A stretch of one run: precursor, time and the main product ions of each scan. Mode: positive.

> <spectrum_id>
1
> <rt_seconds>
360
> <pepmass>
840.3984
• 633.301,100
• 119.086,89
• 426.196,79
• 292.123,60
• 415.208,51
• 426.695,30
• 225.089,26
• 359.148,25
• 359.665,22
• 359.164,21
• 437.188,18
• 425.196,18
• 437.212,15
• 91.054,12
• 133.064,10
• 426.284,9
• 426.232,9
• 736.343,8
• 167.051,8
• 432.253,6
• 633.813,6
• 158.055,6
• 147.067,5
• 136.083,5
• 135.080,3
• 107.084,3
• 323.132,3
$$$$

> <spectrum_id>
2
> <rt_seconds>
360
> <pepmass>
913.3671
• 499.161,100
• 453.159,12
• 867.361,11
• 913.378,6
$$$$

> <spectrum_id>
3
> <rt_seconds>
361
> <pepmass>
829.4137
• 531.270,100
• 415.209,97
• 119.085,78
• 135.079,11
• 281.135,9
• 411.175,6
• 397.209,6
• 133.065,6
• 263.127,6
• 307.108,5
• 295.119,5
• 532.275,4
• 279.125,3
• 516.144,3
• 416.218,2
• 129.053,2
• 457.183,2
$$$$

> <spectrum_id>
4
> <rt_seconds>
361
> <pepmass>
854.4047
• 439.199,100
• 438.196,83
• 440.200,57
• 437.191,36
• 437.209,10
• 854.408,5
• 416.229,5
• 415.214,3
• 432.237,3
• 119.089,2
$$$$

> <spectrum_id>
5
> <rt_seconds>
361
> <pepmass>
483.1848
• 349.114,100
• 215.042,97
• 483.186,69
• 119.084,30
• 125.008,15
• 273.093,14
• 141.002,13
• 135.079,13
• 139.025,11
• 171.017,11
• 129.004,5
• 259.089,4
• 95.003,3
$$$$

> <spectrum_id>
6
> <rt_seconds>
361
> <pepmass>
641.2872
• 434.184,100
• 300.113,74
• 367.149,62
• 434.687,43
• 233.074,34
• 166.038,30
• 119.087,28
• 367.656,20
• 227.082,17
• 453.170,16
• 391.106,13
• 641.293,13
• 453.151,11
• 227.156,11
• 257.031,9
• 144.025,8
• 454.170,8
• 332.218,7
• 285.102,7
• 319.089,6
• 160.052,6
• 392.108,4
• 525.180,4
• 513.187,4
• 124.990,4
• 161.092,4
• 434.156,4
• 391.092,3
$$$$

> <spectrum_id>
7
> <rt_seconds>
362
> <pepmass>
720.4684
• 415.208,100
• 119.086,34
• 432.237,28
• 135.079,7
• 281.137,6
• 416.217,5
• 437.192,4
• 281.152,3
• 306.245,3
• 147.065,3
• 540.318,2
$$$$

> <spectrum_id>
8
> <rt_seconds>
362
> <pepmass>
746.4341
• 437.195,100
• 415.212,70
• 119.086,33
• 332.282,30
• 332.226,21
• 432.240,21
• 416.218,19
• 417.207,14
• 135.080,11
• 314.277,9
• 433.241,9
• 438.201,7
• 279.217,6
• 434.258,6
• 87.044,5
• 437.163,4
• 120.087,3
• 315.273,3
• 433.263,3
• 107.089,3
• 398.222,3
• 296.269,3
• 279.248,2
$$$$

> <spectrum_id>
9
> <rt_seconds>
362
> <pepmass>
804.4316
• 415.211,100
• 432.239,26
• 119.086,24
• 135.079,7
• 281.139,7
• 390.234,2
• 295.122,2
• 397.199,2
$$$$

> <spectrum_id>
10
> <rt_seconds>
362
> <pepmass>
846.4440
• 415.211,100
• 432.239,23
• 119.086,22
• 416.221,11
• 281.139,10
• 135.081,8
• 397.200,3
• 295.119,3
• 417.133,2
$$$$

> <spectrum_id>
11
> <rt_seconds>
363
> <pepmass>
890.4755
• 415.210,100
• 416.207,25
• 475.291,20
• 432.241,19
• 119.087,17
• 437.186,15
• 474.303,11
• 873.519,10
• 753.284,9
• 476.273,9
• 475.267,9
• 476.253,5
• 474.286,5
• 395.178,5
• 281.149,4
• 458.248,4
$$$$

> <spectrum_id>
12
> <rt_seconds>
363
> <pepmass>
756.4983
• 324.288,100
• 307.260,52
• 415.211,35
• 306.277,25
• 289.253,19
• 119.084,12
• 432.238,11
• 710.336,9
• 685.401,9
• 271.248,7
• 135.078,7
• 667.290,6
• 109.104,5
• 441.164,5
• 384.138,4
• 479.319,4
• 454.162,4
• 383.166,3
• 199.182,3
• 342.304,3
• 710.379,3
• 237.185,3
• 107.088,2
• 181.160,2
• 95.085,2
• 165.081,2
$$$$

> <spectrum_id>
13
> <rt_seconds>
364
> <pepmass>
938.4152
• 938.420,100
• 155.068,18
• 215.093,13
• 415.218,10
• 473.203,8
• 301.118,7
• 135.080,6
• 69.036,4
• 119.088,4
• 241.109,4
• 516.165,3
• 121.107,3
• 387.166,3
$$$$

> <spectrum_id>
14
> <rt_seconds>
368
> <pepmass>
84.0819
• 42.036,100
• 41.042,15
• 43.058,10
• 53.004,4
• 57.935,4
$$$$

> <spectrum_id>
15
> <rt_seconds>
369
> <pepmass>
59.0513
• 43.022,100
• 59.051,13
• 42.014,13
• 44.028,8
• 41.041,4
$$$$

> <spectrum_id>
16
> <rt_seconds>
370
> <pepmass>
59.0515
• 43.020,100
• 42.012,17
• 41.042,15
• 42.890,5
• 44.998,4
• 53.007,4
• 59.050,4
$$$$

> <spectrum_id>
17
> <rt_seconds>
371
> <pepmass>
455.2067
• 437.198,100
• 203.105,79
• 205.124,66
• 353.141,54
• 329.105,49
• 205.087,44
• 379.199,30
• 163.036,29
• 231.061,23
• 175.037,23
• 381.142,22
• 135.045,22
• 177.054,20
• 165.020,20
• 381.124,15
• 151.040,14
• 149.056,14
• 335.120,14
• 121.106,13
• 151.072,9
• 143.092,9
• 121.062,4
$$$$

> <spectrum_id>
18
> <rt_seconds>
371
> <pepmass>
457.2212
• 411.151,100
• 383.147,100
• 327.085,51
• 107.048,43
• 121.064,39
• 203.107,38
• 439.199,37
• 205.122,35
• 191.083,34
• 151.074,26
• 239.034,22
• 179.087,19
• 151.039,17
• 147.078,17
• 93.069,17
• 224.101,16
• 383.173,14
• 135.049,12
• 284.077,12
• 265.048,11
• 105.073,11
• 205.113,10
• 91.054,10
• 191.032,10
• 133.105,8
• 107.087,7
• 81.069,6
• 309.070,6
$$$$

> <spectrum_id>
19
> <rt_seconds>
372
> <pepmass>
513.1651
• 513.168,100
• 513.264,10
• 513.305,10
• 513.328,10
• 513.135,8
• 513.352,5
$$$$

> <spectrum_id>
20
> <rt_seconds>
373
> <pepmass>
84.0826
• 42.036,100
• 41.041,29
• 43.057,10
• 57.935,5
• 68.051,3
• 54.010,3
$$$$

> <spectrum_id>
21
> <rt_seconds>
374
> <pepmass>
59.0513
• 43.020,100
• 42.016,11
• 59.049,10
• 41.040,5
• 53.006,4
$$$$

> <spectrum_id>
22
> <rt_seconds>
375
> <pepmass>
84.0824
• 42.036,100
• 41.043,17
• 43.056,16
• 57.935,5
• 57.939,3
$$$$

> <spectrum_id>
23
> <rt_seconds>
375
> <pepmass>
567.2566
• 195.036,100
• 143.102,57
• 163.144,30
• 145.065,14
$$$$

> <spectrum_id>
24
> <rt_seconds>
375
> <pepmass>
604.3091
• 383.147,100
• 485.211,28
• 291.091,19
• 323.123,13
• 485.237,12
• 179.070,6
• 368.136,5
• 185.063,4
$$$$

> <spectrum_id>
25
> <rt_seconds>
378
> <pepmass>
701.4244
• 701.415,100
• 489.290,64
• 384.316,46
• 665.605,33
• 471.265,31
• 390.207,21
• 219.150,21
• 277.123,18
• 437.269,15
• 401.352,14
• 683.583,9
• 119.085,8
• 117.065,8
• 444.253,8
• 86.096,3
$$$$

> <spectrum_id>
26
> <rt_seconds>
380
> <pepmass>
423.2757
• 349.102,100
• 105.070,49
• 69.074,44
• 107.049,44
• 106.074,33
• 215.107,31
• 405.317,22
• 121.105,12
$$$$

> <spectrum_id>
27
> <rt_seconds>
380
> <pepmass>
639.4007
• 310.243,100
• 330.168,42
• 275.211,32
• 621.275,29
• 140.140,19
• 166.118,15
• 293.208,13
• 145.100,9
• 133.103,5
• 131.090,4
$$$$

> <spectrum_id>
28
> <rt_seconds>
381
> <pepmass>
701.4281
• 701.421,100
• 665.598,41
• 384.330,39
• 384.302,31
• 401.322,24
• 247.150,6
$$$$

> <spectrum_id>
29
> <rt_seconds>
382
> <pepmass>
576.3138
• 323.128,100
• 318.242,92
• 291.100,33
• 425.186,22
• 231.083,18
• 323.110,16
• 308.102,13
• 531.261,13
• 425.204,12
• 425.172,8
• 425.240,8
• 291.117,7
• 291.194,7
• 177.127,5
• 125.095,4
• 325.137,3
• 263.110,3
• 147.122,2
$$$$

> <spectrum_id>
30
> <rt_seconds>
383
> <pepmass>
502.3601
• 439.323,100
• 449.315,76
• 336.217,55
• 485.329,45
• 467.320,39
• 159.120,18
• 327.107,17
• 142.159,17
• 308.228,17
• 298.175,16
• 467.297,15
• 457.328,15
• 119.084,13
• 484.283,10
• 185.091,10
• 95.085,9
• 336.230,9
• 283.237,8
• 253.151,8
• 467.273,5
• 107.046,5
• 177.055,5
• 265.187,4
• 129.103,3
• 81.072,2
• 80.049,2
$$$$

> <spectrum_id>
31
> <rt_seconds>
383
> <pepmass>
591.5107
• 278.249,100
• 261.221,55
• 243.209,48
• 574.371,47
• 173.135,32
• 574.304,19
• 177.163,12
• 574.395,12
• 278.223,11
• 163.148,10
• 423.359,10
• 222.182,10
• 217.206,10
• 83.049,9
• 109.103,8
• 95.089,8
• 139.114,8
• 121.099,7
• 205.150,7
• 81.071,7
• 348.186,6
• 151.111,6
• 318.249,6
• 133.103,6
• 121.110,5
• 107.083,5
• 93.070,5
• 179.140,4
$$$$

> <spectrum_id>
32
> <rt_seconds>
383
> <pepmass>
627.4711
• 332.218,100
• 318.239,44
• 316.224,44
• 334.239,36
• 317.225,24
• 360.250,19
• 294.237,17
• 278.243,17
• 332.243,12
• 307.093,12
• 252.159,11
• 610.414,8
• 609.298,8
• 314.209,6
• 227.105,5
• 181.087,4
• 81.072,3
$$$$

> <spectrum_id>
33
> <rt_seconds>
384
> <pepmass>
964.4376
• 964.442,100
• 155.069,19
• 241.109,13
• 413.179,13
• 327.144,11
• 517.238,6
• 947.431,6
• 69.034,5
• 499.209,4
• 259.115,3
• 585.242,3
• 345.151,2
• 431.198,2
• 861.388,2
• 345.132,1
• 345.166,1
• 671.287,1
$$$$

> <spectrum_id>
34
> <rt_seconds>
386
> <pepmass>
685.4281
• 667.410,100
• 520.346,44
• 195.111,41
• 278.251,28
• 390.216,24
• 294.185,21
• 421.287,20
• 331.168,18
• 311.226,17
• 429.098,15
• 373.182,14
• 199.182,14
• 649.384,12
• 133.097,11
• 341.008,9
• 294.193,8
• 279.244,8
• 261.224,8
• 308.200,6
• 403.356,5
$$$$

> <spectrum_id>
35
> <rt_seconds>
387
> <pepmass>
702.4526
• 667.412,100
• 624.373,58
• 639.417,46
• 181.084,31
• 316.228,23
• 624.347,19
• 362.277,15
• 330.170,14
• 666.637,13
• 390.222,10
• 373.189,10
• 308.193,9
• 407.253,8
• 384.322,5
• 195.114,4
• 133.062,3
$$$$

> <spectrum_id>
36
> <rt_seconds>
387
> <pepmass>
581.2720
• 581.270,100
• 245.103,22
• 546.385,12
• 157.096,9
• 327.150,6
• 323.134,6
• 210.086,5
• 377.124,3
• 328.159,3
• 83.051,2
$$$$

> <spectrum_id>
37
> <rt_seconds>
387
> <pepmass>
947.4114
• 947.400,100
• 517.231,39
• 155.068,38
• 327.152,33
• 69.037,25
• 241.109,23
• 775.318,16
• 689.331,15
• 413.174,12
• 517.205,10
• 327.128,8
• 431.184,7
• 671.288,7
• 413.182,6
• 259.111,6
• 345.146,5
• 585.257,3
• 431.204,3
$$$$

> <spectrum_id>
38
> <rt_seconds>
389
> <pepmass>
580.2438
• 83.049,100
• 227.090,61
• 327.140,38
• 245.099,36
• 101.060,23
• 209.079,20
• 309.130,17
• 489.190,14
• 109.028,10
• 353.117,10
• 571.241,9
• 127.038,9
• 228.096,9
• 81.037,8
• 84.052,7
• 97.025,7
• 55.057,6
• 246.102,6
• 145.047,5
• 131.083,4
• 471.180,4
$$$$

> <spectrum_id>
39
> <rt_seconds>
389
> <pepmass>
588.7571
• 83.050,100
• 227.091,67
• 245.101,38
• 327.143,35
• 101.060,15
• 435.171,14
• 209.079,14
• 489.201,13
• 309.126,11
• 145.050,11
• 127.037,10
• 109.027,9
• 97.028,8
• 328.149,8
• 309.144,7
• 228.101,7
• 489.178,6
• 353.122,6
• 84.051,6
• 55.056,6
• 294.237,5
• 453.162,3
• 101.088,2
• 81.034,2
$$$$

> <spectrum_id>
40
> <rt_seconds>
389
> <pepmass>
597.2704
• 83.050,100
• 227.091,89
• 327.144,86
• 245.103,60
• 489.196,37
• 209.080,22
• 101.060,17
• 309.131,17
• 471.184,13
• 453.175,13
• 328.148,10
• 55.056,10
• 127.040,9
• 571.234,9
• 507.205,7
• 353.126,6
• 228.094,6
• 97.028,6
• 490.212,5
• 435.167,4
• 246.102,4
• 145.050,4
• 109.029,4
• 409.187,4
• 454.179,3
• 471.215,3
• 84.052,3
• 81.035,3
$$$$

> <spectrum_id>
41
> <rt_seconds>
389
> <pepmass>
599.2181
• 599.214,100
• 83.050,49
• 499.162,41
• 425.110,34
• 399.114,32
• 227.091,25
• 327.144,19
• 336.097,16
• 97.028,14
• 281.068,14
• 499.668,13
• 235.028,10
• 101.060,10
• 343.072,10
• 194.997,9
• 529.190,9
• 349.123,8
• 139.007,8
• 436.149,8
• 185.081,7
• 549.187,7
• 55.055,7
• 249.047,6
• 287.112,6
• 213.043,6
• 283.047,6
• 199.026,5
• 321.085,5
$$$$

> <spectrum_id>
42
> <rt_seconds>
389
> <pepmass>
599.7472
• 83.050,100
• 227.091,68
• 327.143,44
• 499.664,25
• 399.116,23
• 411.128,20
• 349.127,18
• 425.111,16
• 309.132,15
• 55.057,14
• 97.029,14
• 336.092,13
• 529.196,13
• 139.009,12
• 101.060,12
• 209.079,12
• 499.173,11
• 281.069,11
• 593.225,11
• 235.028,11
• 228.096,11
• 269.035,10
• 508.170,10
• 425.126,9
• 426.119,9
• 365.090,9
• 386.105,8
• 511.177,8
$$$$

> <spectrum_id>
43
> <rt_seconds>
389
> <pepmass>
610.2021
• 355.072,100
• 266.998,47
• 599.723,31
• 411.111,27
• 316.230,22
• 281.048,21
• 610.197,18
• 600.229,18
• 83.050,17
• 73.047,11
• 221.085,9
• 294.240,9
• 267.070,9
• 147.062,7
• 295.247,5
• 101.062,4
• 400.975,4
• 285.003,3
• 279.231,3
$$$$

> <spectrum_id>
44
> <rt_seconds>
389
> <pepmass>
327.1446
• 83.048,100
• 98.987,94
• 233.040,46
• 55.056,39
• 152.065,31
• 227.090,23
• 77.036,18
• 292.199,13
• 97.028,12
• 95.085,10
• 81.065,9
• 174.993,7
• 101.064,5
$$$$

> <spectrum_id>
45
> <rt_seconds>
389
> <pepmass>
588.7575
• 83.050,100
• 227.092,72
• 327.142,63
• 245.103,48
• 471.171,20
• 309.131,18
• 101.060,17
• 228.095,16
• 109.030,16
• 489.209,14
• 209.081,12
• 435.167,10
• 97.026,9
• 127.037,9
• 489.182,9
• 489.170,8
• 453.171,7
• 55.056,7
• 81.035,5
• 246.104,5
• 145.054,5
• 353.125,4
• 328.136,4
• 102.066,4
• 161.061,3
• 328.147,3
• 55.062,3
• 85.028,2
$$$$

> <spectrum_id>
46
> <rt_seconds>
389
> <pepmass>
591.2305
• 409.133,100
• 83.050,70
• 591.225,55
• 227.090,37
• 349.112,24
• 428.158,19
• 327.133,17
• 265.095,15
• 410.131,12
• 297.116,12
• 267.068,12
• 245.106,11
• 381.142,11
• 382.142,11
• 328.104,10
• 278.249,10
• 97.030,9
• 101.059,9
• 491.164,8
• 217.098,8
• 55.057,8
• 287.110,7
• 410.149,7
• 261.214,6
• 491.691,6
• 209.080,6
• 327.100,6
• 381.125,6
$$$$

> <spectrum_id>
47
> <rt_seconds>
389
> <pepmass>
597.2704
• 83.050,100
• 227.092,81
• 327.144,68
• 245.102,58
• 489.194,27
• 209.081,18
• 101.060,16
• 309.135,13
• 507.207,11
• 55.057,10
• 471.187,9
• 127.039,9
• 453.176,8
• 328.151,7
• 228.095,6
• 97.029,5
• 246.105,5
• 109.029,5
• 435.169,3
• 263.113,3
• 81.035,3
• 571.257,3
• 353.131,3
• 84.054,3
• 571.237,3
• 490.205,2
$$$$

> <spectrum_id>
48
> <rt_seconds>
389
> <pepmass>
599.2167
• 599.213,100
• 83.050,46
• 499.163,36
• 425.114,27
• 227.092,23
• 399.110,22
• 327.141,16
• 499.666,15
• 336.099,12
• 235.029,10
• 97.027,10
• 365.090,9
• 249.042,8
• 281.070,7
• 309.060,7
• 194.996,7
• 436.148,6
• 349.129,6
• 101.059,6
• 55.056,6
• 127.039,5
• 139.005,5
• 343.073,5
• 379.067,5
• 328.139,5
• 549.188,5
• 295.045,4
• 253.071,4
$$$$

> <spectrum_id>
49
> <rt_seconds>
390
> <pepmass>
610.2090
• 355.066,100
• 266.999,38
• 316.229,36
• 221.088,34
• 294.245,30
• 400.991,26
• 326.971,21
• 447.074,18
• 446.080,18
• 163.082,17
• 355.078,16
• 315.209,15
• 105.072,15
• 281.056,14
• 278.231,14
• 83.046,13
• 445.076,12
• 327.150,10
• 296.241,10
• 277.220,10
• 119.048,6
• 227.090,4
• 73.049,2
$$$$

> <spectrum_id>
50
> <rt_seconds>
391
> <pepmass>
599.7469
• 83.050,100
• 227.091,55
• 327.145,42
• 499.666,35
• 399.112,18
• 101.061,16
• 425.115,16
• 529.187,14
• 500.168,13
• 511.171,13
• 55.056,13
• 97.029,13
• 411.132,13
• 281.066,12
• 139.006,11
• 127.038,10
• 336.099,10
• 499.165,10
• 309.137,9
• 593.225,9
• 307.082,9
• 307.047,8
• 249.046,8
• 285.096,8
• 235.027,8
• 411.115,7
• 209.080,7
• 343.066,7
$$$$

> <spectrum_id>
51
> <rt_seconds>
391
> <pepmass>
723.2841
• 667.220,100
• 611.166,51
• 667.195,42
• 395.175,38
• 313.075,37
• 723.280,32
• 705.370,27
• 655.215,20
• 611.201,14
• 285.069,13
• 327.088,12
• 367.112,12
• 409.191,11
• 371.156,11
• 337.239,10
• 599.197,10
• 410.238,9
• 688.377,9
• 381.204,9
• 365.090,9
• 649.202,9
• 350.258,8
• 599.167,8
• 139.003,8
• 339.120,7
• 165.056,7
• 383.138,7
• 379.189,7
$$$$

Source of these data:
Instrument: TripleTOF 5600
Sample: method: positive mode, TripleTOF 5600; run type: pooled QC
Study: Nitrogen deposition soil samples
Keywords: untargeted soil metabolomics
